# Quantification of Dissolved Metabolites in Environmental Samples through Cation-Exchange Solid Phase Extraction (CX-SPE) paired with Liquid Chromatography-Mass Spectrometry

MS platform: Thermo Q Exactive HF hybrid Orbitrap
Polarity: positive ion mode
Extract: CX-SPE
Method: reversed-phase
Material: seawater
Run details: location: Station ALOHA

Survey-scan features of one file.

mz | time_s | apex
185.027 | 353 | 8.2e4
356.132 | 354 | 2.8e5
205.123 | 354 | 1.0e5
282.170 | 354 | 8.5e4
154.123 | 354 | 8.2e4
174.091 | 354 | 6.0e5
288.217 | 354 | 1.3e5
284.222 | 355 | 4.5e5
188.563 | 355 | 4.2e5
264.196 | 355 | 2.2e5
263.176 | 355 | 1.1e5
195.084 | 356 | 1.5e5
190.123 | 356 | 2.3e5
188.563 | 357 | 4.0e5
178.123 | 357 | 2.0e5
221.081 | 357 | 1.7e5
220.097 | 358 | 1.5e5
177.091 | 358 | 4.9e5
162.091 | 358 | 2.6e5
370.147 | 358 | 1.3e5
248.165 | 358 | 8.3e4
318.207 | 359 | 1.0e5
191.070 | 359 | 1.6e5
167.107 | 359 | 1.5e5
205.086 | 359 | 1.3e5
212.165 | 359 | 1.2e5
124.041 | 360 | 1.3e5
356.132 | 360 | 1.7e5
217.089 | 360 | 1.4e5
218.157 | 360 | 1.3e5
244.133 | 360 | 1.1e5
178.991 | 360 | 8.3e4
113.036 | 360 | 9.9e4
188.563 | 361 | 4.4e5
164.107 | 361 | 1.8e5
179.070 | 361 | 1.7e5
207.102 | 361 | 8.8e4
246.149 | 361 | 5.7e5
185.024 | 361 | 2.1e5
305.147 | 361 | 2.0e5
537.297 | 361 | 1.7e5
213.178 | 361 | 1.2e5
447.347 | 361 | 8.5e4
283.165 | 361 | 3.7e5
171.035 | 361 | 2.9e5
141.030 | 361 | 1.7e5
124.041 | 361 | 1.2e5
276.196 | 361 | 1.3e5
191.045 | 361 | 1.1e5
225.094 | 363 | 2.1e5
195.084 | 363 | 1.9e5
175.075 | 363 | 4.1e5
367.269 | 363 | 3.0e5
398.106 | 363 | 8.9e4
389.251 | 364 | 4.5e5
193.086 | 364 | 8.8e4
316.100 | 365 | 1.5e5
280.133 | 365 | 8.1e4
162.091 | 365 | 1.0e5
221.075 | 366 | 1.3e5
220.097 | 366 | 1.6e5
217.089 | 366 | 1.5e5
320.186 | 367 | 1.1e5
180.138 | 367 | 5.5e5
198.185 | 367 | 4.3e5
188.564 | 367 | 3.9e5
216.138 | 367 | 1.4e5
316.227 | 367 | 1.6e5
287.071 | 368 | 2.0e5
164.552 | 368 | 1.3e5
333.076 | 368 | 8.5e4
149.060 | 368 | 2.8e5
174.091 | 368 | 2.5e5
228.196 | 368 | 1.6e5
308.222 | 368 | 1.4e5
382.280 | 368 | 1.1e5
121.029 | 368 | 9.1e4
209.060 | 369 | 2.2e5
387.236 | 369 | 1.2e5
191.107 | 370 | 3.8e5
213.037 | 370 | 3.1e5
284.165 | 370 | 1.0e5
163.039 | 371 | 1.3e5
151.075 | 372 | 2.8e5
236.165 | 372 | 4.4e5
184.043 | 372 | 1.6e5
189.091 | 372 | 1.0e5
188.564 | 373 | 4.5e5
217.089 | 373 | 1.6e5
403.231 | 373 | 1.0e5
233.129 | 373 | 9.9e4
167.107 | 373 | 2.4e5
258.149 | 373 | 1.9e5
398.275 | 373 | 1.5e5
213.091 | 374 | 5.4e5
188.563 | 374 | 3.9e5
270.113 | 374 | 1.2e5
284.222 | 375 | 4.3e5
221.081 | 375 | 1.2e5
158.154 | 375 | 8.1e4
326.175 | 375 | 9.5e4
166.086 | 376 | 1.8e5
177.091 | 376 | 1.7e5
169.068 | 376 | 1.0e5
174.185 | 376 | 4.1e5
212.128 | 376 | 1.0e5
300.217 | 376 | 1.1e5
202.123 | 377 | 2.1e5
193.086 | 377 | 1.3e5
187.075 | 377 | 1.1e5
185.117 | 377 | 1.4e5
261.112 | 377 | 8.8e4
233.201 | 378 | 1.4e5
282.101 | 378 | 1.3e5
151.075 | 378 | 3.3e5
203.128 | 378 | 3.0e5
162.068 | 378 | 2.9e5
182.581 | 378 | 2.0e5
323.128 | 378 | 1.7e5
235.075 | 378 | 1.2e5
139.112 | 378 | 1.5e5
219.102 | 378 | 1.4e5
227.104 | 378 | 8.7e4
266.081 | 379 | 1.0e5
259.097 | 379 | 2.0e5
219.570 | 379 | 1.1e5
260.165 | 379 | 1.3e5
235.133 | 380 | 1.1e5
151.112 | 380 | 1.0e5
189.091 | 381 | 3.8e5
165.091 | 381 | 2.2e5
216.196 | 381 | 9.2e4
207.102 | 381 | 1.1e5
243.065 | 381 | 4.0e5
225.055 | 381 | 3.3e5
175.075 | 382 | 5.3e5
198.149 | 382 | 3.5e5
286.180 | 382 | 2.8e5
216.159 | 382 | 2.1e5
211.079 | 382 | 1.5e5
195.042 | 382 | 1.0e5
161.096 | 382 | 1.0e5
345.227 | 383 | 3.0e5
158.154 | 383 | 1.1e5
292.133 | 383 | 9.2e4
195.084 | 383 | 2.8e5
200.074 | 383 | 2.2e5
181.054 | 383 | 1.7e5
204.138 | 384 | 1.4e5
369.152 | 384 | 1.0e5
208.596 | 384 | 1.1e5
147.080 | 385 | 9.1e4
163.075 | 385 | 3.2e5
217.089 | 385 | 1.4e5
177.091 | 386 | 5.7e5
356.132 | 386 | 4.4e5
111.021 | 386 | 4.1e5
417.155 | 386 | 1.1e5
181.090 | 386 | 9.9e4
205.086 | 386 | 3.9e5
167.994 | 386 | 1.2e5
215.070 | 386 | 8.6e4
233.132 | 387 | 1.6e5
130.159 | 387 | 1.2e5
184.821 | 387 | 1.2e5
193.068 | 387 | 8.7e4
152.995 | 387 | 2.5e5
194.975 | 387 | 1.3e5
167.999 | 387 | 1.1e5
185.167 | 387 | 5.4e5
188.563 | 387 | 5.1e5
110.522 | 387 | 4.3e5
247.178 | 387 | 2.5e5
183.521 | 387 | 1.6e5
222.522 | 387 | 1.3e5
290.121 | 387 | 1.3e5
137.988 | 387 | 1.0e5
173.102 | 387 | 4.9e5
206.152 | 387 | 3.8e5
225.196 | 387 | 3.6e5
156.984 | 387 | 3.3e5
101.985 | 387 | 1.5e5
109.522 | 387 | 1.3e5
231.102 | 388 | 1.8e5
302.139 | 388 | 1.6e5
222.520 | 388 | 1.4e5
98.995 | 388 | 1.3e5
276.160 | 388 | 1.2e5
309.149 | 388 | 1.1e5
199.030 | 388 | 3.8e5
155.994 | 388 | 1.8e5
193.615 | 388 | 1.5e5
217.089 | 388 | 1.5e5
225.030 | 388 | 1.3e5
201.131 | 388 | 1.1e5
155.991 | 388 | 9.4e4
192.976 | 388 | 1.9e5
124.041 | 388 | 1.5e5
157.029 | 388 | 1.5e5
169.009 | 388 | 8.5e4
111.541 | 389 | 2.9e5
305.999 | 389 | 8.6e4
226.086 | 389 | 2.1e5
125.038 | 389 | 1.6e5
302.212 | 389 | 9.3e4
356.186 | 390 | 2.1e5
286.180 | 390 | 2.0e5
169.068 | 390 | 1.3e5
153.127 | 390 | 9.6e4
171.138 | 390 | 8.8e4
251.070 | 390 | 1.9e5
254.081 | 391 | 2.4e5
345.227 | 391 | 1.1e5
263.128 | 391 | 8.8e4
188.563 | 391 | 4.0e5
356.132 | 391 | 1.2e5
232.097 | 392 | 3.9e5
261.149 | 392 | 1.1e5
189.091 | 392 | 5.6e5
271.097 | 392 | 4.3e5
253.086 | 392 | 4.2e5
216.565 | 392 | 1.2e5
163.562 | 392 | 1.0e5
193.086 | 392 | 2.6e5
438.083 | 392 | 1.1e5
161.096 | 393 | 1.0e5
177.091 | 394 | 3.2e5
211.075 | 394 | 1.8e5
191.070 | 394 | 1.3e5
254.118 | 394 | 1.3e5
273.058 | 394 | 3.9e5
300.196 | 394 | 5.7e5
216.138 | 394 | 1.4e5
209.100 | 395 | 3.3e5
183.989 | 395 | 8.2e4
204.102 | 396 | 1.0e5
244.133 | 396 | 1.3e5
176.107 | 396 | 3.5e5
330.264 | 396 | 2.3e5
345.227 | 396 | 1.2e5
272.165 | 396 | 2.6e5
194.154 | 397 | 5.7e5
159.081 | 397 | 4.7e5
230.085 | 397 | 1.3e5
221.081 | 397 | 8.2e4
599.402 | 398 | 1.5e5
332.222 | 398 | 8.3e4
300.205 | 398 | 2.5e5
285.112 | 398 | 9.0e4
188.563 | 399 | 4.4e5
175.075 | 399 | 2.5e5
193.068 | 399 | 5.3e5
245.081 | 399 | 8.8e4
167.107 | 399 | 2.2e5
193.086 | 400 | 2.4e5
395.095 | 400 | 1.5e5
430.132 | 400 | 9.7e4
178.123 | 400 | 2.5e5
253.050 | 401 | 2.1e5
271.060 | 401 | 1.7e5
216.547 | 401 | 1.4e5
245.117 | 401 | 1.2e5
241.086 | 401 | 9.9e4
176.107 | 401 | 3.6e5
188.564 | 402 | 3.8e5
253.086 | 402 | 1.8e5
205.086 | 402 | 3.5e5
254.081 | 402 | 1.1e5
274.090 | 403 | 1.6e5
195.533 | 403 | 2.4e5
234.113 | 403 | 2.2e5
225.091 | 403 | 1.8e5
280.097 | 403 | 1.7e5
203.070 | 403 | 9.5e4
158.154 | 404 | 2.7e5
271.076 | 404 | 1.4e5
258.113 | 404 | 1.3e5
163.112 | 405 | 4.9e5
231.102 | 405 | 3.7e5
276.123 | 405 | 1.7e5
276.160 | 405 | 8.5e4
213.091 | 405 | 2.0e5
188.563 | 405 | 4.6e5
273.089 | 405 | 1.3e5
153.127 | 405 | 1.0e5
240.142 | 406 | 1.5e5
217.089 | 406 | 1.4e5
282.131 | 406 | 1.1e5
305.207 | 406 | 1.1e5
217.086 | 406 | 9.9e4
171.138 | 406 | 8.4e4
187.126 | 406 | 2.7e5
278.212 | 406 | 1.8e5
222.091 | 406 | 1.3e5
188.563 | 407 | 4.3e5
200.107 | 407 | 1.6e5
188.071 | 407 | 4.7e5
219.138 | 407 | 2.9e5
276.102 | 407 | 9.8e4
209.063 | 408 | 1.1e5
158.981 | 408 | 1.1e5
282.207 | 408 | 9.6e4
220.097 | 408 | 8.2e4
188.563 | 408 | 4.1e5
235.097 | 408 | 2.4e5
304.137 | 408 | 1.8e5
248.165 | 408 | 1.1e5
192.138 | 409 | 1.5e5
190.123 | 409 | 1.3e5
259.079 | 409 | 1.1e5
221.081 | 409 | 9.6e4
288.123 | 409 | 8.9e4
270.116 | 409 | 2.1e5
259.133 | 409 | 1.3e5
254.175 | 409 | 3.1e5
299.233 | 409 | 2.3e5
253.089 | 409 | 2.1e5
298.147 | 409 | 1.6e5
271.202 | 409 | 1.6e5
260.128 | 409 | 8.3e4
243.102 | 410 | 1.0e5
255.069 | 410 | 8.3e4
189.091 | 411 | 4.5e5
231.102 | 411 | 2.1e5
135.096 | 412 | 9.6e4
193.086 | 412 | 1.6e5
195.118 | 413 | 1.2e5
253.144 | 413 | 9.6e4
394.202 | 413 | 9.0e4
134.090 | 413 | 3.3e5
135.097 | 413 | 1.7e5
273.089 | 413 | 1.2e5
281.157 | 413 | 8.6e4
225.196 | 414 | 5.0e5
133.084 | 414 | 2.0e5
301.179 | 414 | 1.5e5
302.185 | 414 | 1.3e5
211.596 | 414 | 1.1e5
188.563 | 414 | 4.6e5
191.107 | 414 | 2.8e5
230.095 | 414 | 9.8e4
219.138 | 414 | 2.6e5
295.173 | 414 | 1.2e5
312.196 | 414 | 1.1e5
230.085 | 414 | 9.5e4
196.059 | 414 | 8.5e4
316.227 | 415 | 9.6e4
300.196 | 416 | 2.9e5
230.154 | 416 | 1.3e5
163.075 | 416 | 5.5e5
261.110 | 416 | 3.7e5
181.122 | 416 | 3.4e5
234.185 | 416 | 1.7e5
259.133 | 417 | 2.8e5
227.128 | 417 | 1.7e5
221.163 | 417 | 1.4e5
278.212 | 417 | 1.2e5
126.092 | 417 | 1.1e5
263.164 | 417 | 1.0e5
200.178 | 417 | 9.5e4
284.222 | 417 | 9.0e4
250.144 | 417 | 1.6e5
217.089 | 417 | 1.4e5
234.112 | 417 | 1.0e5
277.180 | 417 | 9.6e4
456.317 | 417 | 8.8e4
272.186 | 417 | 8.1e4
226.180 | 418 | 1.3e5
138.128 | 418 | 9.0e4
188.563 | 418 | 4.0e5
175.075 | 418 | 2.8e5
249.149 | 419 | 1.1e5
221.117 | 419 | 1.0e5
165.091 | 420 | 1.3e5
235.097 | 420 | 1.3e5
319.118 | 420 | 8.3e4
188.563 | 421 | 3.9e5
163.112 | 422 | 5.9e5
300.196 | 422 | 3.9e5
203.107 | 422 | 2.3e5
188.107 | 422 | 2.0e5
302.139 | 422 | 1.6e5
175.112 | 422 | 1.4e5
394.111 | 423 | 9.5e4
246.243 | 423 | 8.3e4
111.537 | 423 | 8.1e4
124.041 | 423 | 1.2e5
291.069 | 423 | 9.9e4
239.128 | 423 | 5.0e5
209.100 | 423 | 3.9e5
438.083 | 423 | 3.2e5
205.122 | 423 | 2.3e5
273.112 | 423 | 9.6e4
163.075 | 424 | 5.1e5
284.186 | 424 | 3.2e5
105.034 | 424 | 9.1e4
189.091 | 424 | 5.1e5
109.102 | 424 | 1.0e5
277.144 | 424 | 9.3e4
155.107 | 424 | 8.4e4
